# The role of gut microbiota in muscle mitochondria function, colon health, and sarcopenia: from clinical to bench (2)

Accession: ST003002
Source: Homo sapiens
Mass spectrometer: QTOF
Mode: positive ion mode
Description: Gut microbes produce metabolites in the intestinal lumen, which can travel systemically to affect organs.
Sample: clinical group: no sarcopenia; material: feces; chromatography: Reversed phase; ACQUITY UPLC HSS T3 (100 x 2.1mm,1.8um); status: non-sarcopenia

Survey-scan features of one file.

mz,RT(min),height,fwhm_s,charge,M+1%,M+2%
227.126,9.97,4.3e3,39,1,11,-
185.115,9.97,2.7e3,39,-,-,-
355.154,10.03,2.9e3,4,1,23,-
749.294,10.04,5.0e4,3,1,29,5
203.034,10.04,5.8e3,3,1,11,-
153.128,10.04,5.1e3,3,1,11,-
337.143,10.04,1.8e3,4,1,22,-
321.240,10.09,1.8e3,3,1,22,-
455.334,10.11,2.8e3,5,1,23,-
512.415,10.13,2.1e3,7,1,26,-
468.389,10.14,2.3e3,7,1,28,-
424.363,10.16,1.7e3,7,1,33,-
618.427,10.22,4.7e3,3,1,39,9
419.279,10.24,1.8e3,8,-,-,-
395.255,10.26,2.2e3,3,1,21,-
339.159,10.31,4.2e3,3,1,19,-
203.034,10.31,4.1e3,4,1,12,-
280.263,10.34,1.9e3,3,-,-,-
441.298,10.35,2.3e3,3,1,29,-
441.261,10.39,2.4e3,4,1,26,-
600.416,10.45,1.7e3,15,-,-,-
618.427,10.46,4.9e3,3,-,-,-
321.279,10.46,2.6e3,4,1,23,-
550.257,10.47,5.0e3,3,1,41,11
618.427,10.65,7.1e3,4,1,42,10
614.483,10.65,2.8e3,8,1,30,-
570.457,10.67,3.9e3,9,1,31,-
526.431,10.70,5.0e3,8,-,-,-
482.405,10.73,5.8e3,8,1,20,-
538.386,10.73,5.0e3,11,1,23,-
443.334,10.73,2.9e3,9,1,22,-
487.360,10.73,2.2e3,8,1,23,-
438.379,10.76,4.4e3,9,1,24,-
394.353,10.77,2.4e3,9,1,28,-
301.253,10.84,4.4e3,8,-,-,-
401.267,10.85,1.9e4,3,1,17,2
600.417,10.89,3.8e4,4,1,29,5
599.409,10.89,5.6e3,3,-,-,-
435.289,10.89,1.7e3,4,1,23,-
600.417,11.03,1.7e4,3,1,30,5
